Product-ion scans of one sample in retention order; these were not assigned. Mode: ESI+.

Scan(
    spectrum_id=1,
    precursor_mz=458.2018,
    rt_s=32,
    msms={120.0801: 100, 121.0830: 8, 131.0478: 5, 149.0612: 4, 166.0853: 62, 167.0905: 11, 229.1185: 5, 280.1606: 4, 298.1762: 7}
)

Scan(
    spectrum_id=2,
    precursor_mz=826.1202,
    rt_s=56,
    msms={188.0708: 32, 189.0742: 5, 203.0533: 3, 205.0966: 10, 206.0990: 2, 622.0272: 100, 623.0322: 18, 624.0370: 3}
)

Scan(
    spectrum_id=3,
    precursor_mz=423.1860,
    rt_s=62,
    msms={98.9738: 8, 119.0886: 4, 143.0857: 4, 147.0006: 4, 147.0833: 10, 161.0965: 7, 171.0819: 5, 189.0910: 4, 207.1021: 13, 219.0176: 6, 237.0264: 14, 261.1292: 11, 273.0267: 11, 399.0611: 6, 421.1690: 7, 423.1834: 100}
)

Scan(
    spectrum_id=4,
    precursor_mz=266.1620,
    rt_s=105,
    msms={84.0797: 4, 85.0294: 4, 91.0546: 4, 105.0710: 6, 109.0289: 5, 112.1113: 27, 119.0872: 7, 123.0434: 100, 124.0476: 9, 129.1380: 7, 131.0859: 5, 137.0622: 4, 145.1008: 4, 147.0809: 6, 159.0798: 5, 165.0551: 5, 222.1138: 23}
)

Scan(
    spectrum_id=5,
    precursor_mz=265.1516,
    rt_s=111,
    msms={89.0395: 6, 112.1136: 2, 117.0331: 31, 123.0447: 5, 134.0360: 4, 135.0435: 2, 135.0798: 2, 145.0284: 100, 145.1030: 2, 146.0322: 8, 149.0594: 26, 177.0545: 94, 178.0586: 7, 222.1108: 2}
)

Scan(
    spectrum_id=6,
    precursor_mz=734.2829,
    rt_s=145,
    msms={137.0595: 24, 179.0696: 19, 197.0797: 11, 198.0859: 4, 373.1821: 5, 376.1589: 8, 381.1165: 100, 382.1164: 3, 397.0858: 4}
)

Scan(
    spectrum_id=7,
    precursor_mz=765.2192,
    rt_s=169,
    msms={185.0422: 15, 191.1113: 4, 203.0487: 4, 209.1188: 18, 210.1173: 3, 217.0479: 4, 379.0982: 52, 380.1042: 11, 381.0949: 4, 409.1120: 70, 410.1115: 12, 411.1629: 100, 412.1713: 14}
)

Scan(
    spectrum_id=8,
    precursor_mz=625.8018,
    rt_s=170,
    msms={331.9489: 3, 393.9717: 5, 413.9784: 2, 415.9759: 3, 455.9857: 3, 475.9937: 4, 477.9889: 7, 478.9912: 3, 540.0052: 11, 541.0090: 8, 558.0109: 4, 559.0203: 2, 622.0278: 56, 623.0322: 100, 624.0347: 15}
)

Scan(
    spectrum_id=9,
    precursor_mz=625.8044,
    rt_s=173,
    msms={331.9556: 2, 357.1806: 3, 379.1032: 4, 393.9743: 3, 413.9745: 2, 415.9730: 4, 455.9856: 2, 475.9900: 4, 477.9901: 5, 478.9937: 4, 498.3017: 4, 540.0048: 12, 541.0085: 8, 558.0187: 5, 559.0198: 3, 622.0286: 56, 623.0320: 100, 624.0334: 16}
)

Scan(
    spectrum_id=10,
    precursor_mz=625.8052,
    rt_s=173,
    msms={287.9450: 2, 289.9486: 2, 306.1807: 2, 331.9547: 3, 351.9619: 3, 357.1782: 3, 379.1044: 3, 393.9715: 6, 413.9773: 4, 415.9713: 3, 455.9884: 4, 475.9944: 3, 477.9877: 7, 478.9914: 3, 498.3008: 3, 540.0077: 13, 541.0073: 9, 558.0153: 6, 559.0170: 3, 622.0292: 59, 623.0322: 100, 624.0327: 19}
)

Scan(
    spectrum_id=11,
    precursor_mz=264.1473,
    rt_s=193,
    msms={98.0597: 41, 137.0593: 44, 147.0425: 37, 151.0381: 18, 158.0362: 18, 173.0578: 24, 186.0322: 51, 189.0538: 25, 191.0875: 17, 194.0714: 25, 201.0563: 91, 202.0581: 17, 205.0644: 86, 206.0685: 34, 206.1166: 18, 209.0627: 16, 219.0790: 22, 221.0575: 21, 222.0652: 39, 233.0602: 100, 234.0637: 42, 237.0933: 59, 239.0693: 17, 247.0766: 17, 249.0534: 33, 250.0650: 71, 251.0689: 36, 261.0538: 33}
)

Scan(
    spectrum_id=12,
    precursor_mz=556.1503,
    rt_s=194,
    msms={115.0879: 5, 126.0549: 4, 132.0846: 8, 141.1033: 6, 145.1068: 3, 153.0180: 100, 154.0227: 9, 167.1145: 4, 169.0993: 4, 195.1170: 5, 203.1051: 5, 273.0764: 20, 274.0793: 4, 300.1604: 8, 349.1922: 5, 446.2362: 6, 553.2476: 37, 554.2544: 9}
)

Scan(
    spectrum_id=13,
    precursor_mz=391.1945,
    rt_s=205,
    msms={229.1404: 12, 345.1538: 1, 391.1940: 100}
)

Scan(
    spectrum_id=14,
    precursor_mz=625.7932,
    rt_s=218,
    msms={127.0385: 4, 145.0494: 9, 163.0616: 4, 255.2108: 4, 393.9684: 4, 430.3353: 6, 457.2062: 28, 457.7075: 12, 475.9946: 5, 477.9907: 4, 535.7614: 53, 536.2625: 33, 536.7659: 11, 540.0064: 14, 541.0075: 8, 544.7598: 3, 545.2658: 4, 558.0146: 3, 592.3840: 16, 593.3863: 4, 610.3928: 11, 611.4049: 5, 616.7889: 8, 617.2841: 7, 622.0292: 59, 623.0320: 100, 624.0350: 19, 625.7917: 12}
)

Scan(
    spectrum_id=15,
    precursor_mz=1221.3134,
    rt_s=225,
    msms={129.0544: 2, 303.0501: 100, 304.0529: 14, 305.0551: 2, 465.1027: 14, 466.1050: 3, 611.1605: 2}
)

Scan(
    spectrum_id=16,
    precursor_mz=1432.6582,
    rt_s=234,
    msms={163.0624: 3, 273.2223: 2, 287.0541: 2, 295.1032: 1, 528.1802: 2, 617.1537: 2, 814.4531: 2, 1030.5209: 3, 1048.5309: 3, 1090.5466: 5, 1210.5809: 1, 1372.6357: 8, 1373.6370: 6, 1374.6504: 2, 1430.6343: 10, 1432.6580: 100}
)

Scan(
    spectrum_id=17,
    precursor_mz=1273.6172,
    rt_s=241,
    msms={1030.5226: 5, 1031.5261: 3, 1048.5332: 4, 1090.5441: 5, 1091.5460: 3, 1210.5868: 26, 1211.5901: 16, 1212.5923: 6, 1270.6079: 100, 1271.6110: 68, 1273.6171: 8}
)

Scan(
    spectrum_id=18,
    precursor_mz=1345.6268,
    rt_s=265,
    msms={163.0605: 4, 273.2211: 3, 295.1028: 6, 325.1136: 3, 401.3411: 2, 415.3215: 100, 416.3250: 29, 417.3329: 8, 577.3741: 13, 578.3768: 5}
)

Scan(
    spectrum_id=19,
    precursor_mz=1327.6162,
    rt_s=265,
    msms={115.0402: 2, 127.0394: 3, 133.0490: 4, 145.0498: 7, 163.0601: 13, 181.1223: 5, 215.1796: 2, 259.0815: 4, 265.0913: 2, 273.2204: 2, 295.1028: 16, 296.1053: 3, 325.1136: 9, 397.3102: 8, 398.3138: 2, 399.3248: 8, 415.3212: 100, 416.3244: 28, 417.3361: 64, 418.3390: 15, 457.1537: 2, 577.3749: 15, 578.3763: 6, 579.3890: 22, 580.3927: 7, 709.4155: 5, 711.4291: 3}
)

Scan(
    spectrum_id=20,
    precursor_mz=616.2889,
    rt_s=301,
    msms={120.0795: 12, 137.0993: 17, 145.0616: 66, 151.1134: 19, 162.0183: 12, 179.0489: 28, 233.0601: 16, 255.2098: 10, 291.1922: 12, 291.9407: 11, 308.1031: 11, 311.2190: 12, 329.9551: 23, 331.9519: 23, 384.2127: 11, 386.2340: 11, 393.9737: 29, 413.9805: 15, 415.9773: 18, 451.2379: 12, 455.9864: 27, 469.2339: 26, 475.9960: 27, 477.9940: 41, 540.0021: 100, 541.2605: 11, 558.0142: 48}
)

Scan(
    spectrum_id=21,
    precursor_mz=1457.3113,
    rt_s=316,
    msms={86.0982: 7, 116.0700: 13, 136.0751: 4, 143.1177: 5, 171.1146: 6, 187.1441: 6, 215.1437: 4, 229.1539: 10, 244.0898: 5, 254.1486: 3, 272.1614: 6, 1380.9303: 5, 1381.2494: 5, 1381.9363: 4, 1418.2900: 9, 1418.6305: 9, 1418.9568: 12, 1419.2809: 7, 1419.6146: 9, 1419.9639: 5, 1420.2892: 6, 1420.6315: 3, 1450.9839: 4, 1451.2925: 5, 1451.6379: 4, 1451.9619: 5, 1452.2993: 3, 1457.3131: 100}
)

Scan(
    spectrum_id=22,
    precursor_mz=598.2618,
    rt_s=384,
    msms={95.0892: 4, 123.1173: 3, 133.1024: 4, 146.9819: 18, 147.1147: 3, 155.0129: 3, 161.1321: 4, 175.1591: 4, 263.2379: 8, 317.1940: 2, 335.2617: 9, 337.2738: 100, 338.2784: 27, 339.2790: 6, 481.2330: 26, 482.2323: 6, 540.3071: 14, 541.3160: 3}
)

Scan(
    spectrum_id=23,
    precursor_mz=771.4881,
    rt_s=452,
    msms={256.8206: 3, 304.2603: 10, 771.4884: 100}
)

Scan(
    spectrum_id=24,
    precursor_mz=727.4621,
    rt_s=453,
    msms={727.4616: 100}
)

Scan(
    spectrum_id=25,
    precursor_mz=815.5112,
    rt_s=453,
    msms={248.2030: 3, 815.5128: 100}
)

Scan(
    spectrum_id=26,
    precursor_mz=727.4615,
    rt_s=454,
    msms={727.4610: 100, 727.5499: 3}
)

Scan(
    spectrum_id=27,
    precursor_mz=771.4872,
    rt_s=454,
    msms={304.2630: 2, 771.4877: 100}
)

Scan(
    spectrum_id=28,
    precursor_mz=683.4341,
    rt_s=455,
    msms={507.2444: 3, 683.4340: 100}
)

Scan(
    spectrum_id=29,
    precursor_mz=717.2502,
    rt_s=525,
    msms={80.9480: 8, 256.8180: 5, 659.2886: 100, 660.2884: 38, 661.3055: 7, 717.2463: 18}
)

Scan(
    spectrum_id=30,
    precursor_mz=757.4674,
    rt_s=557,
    msms={111.0455: 8, 137.0590: 25, 183.0412: 5, 231.1762: 10, 249.1847: 24, 263.2349: 7, 277.1798: 100, 278.1842: 18, 337.2713: 12, 351.2185: 11, 352.2172: 5, 613.4491: 68, 614.4456: 27, 631.4619: 8, 632.4597: 7}
)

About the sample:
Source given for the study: food metagenome
Instrument: maXis
Preparation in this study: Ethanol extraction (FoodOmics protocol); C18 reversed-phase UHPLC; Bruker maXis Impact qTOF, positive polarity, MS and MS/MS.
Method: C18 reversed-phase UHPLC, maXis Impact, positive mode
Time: Day 4
Extract: ethanol
Material: tomato
Project: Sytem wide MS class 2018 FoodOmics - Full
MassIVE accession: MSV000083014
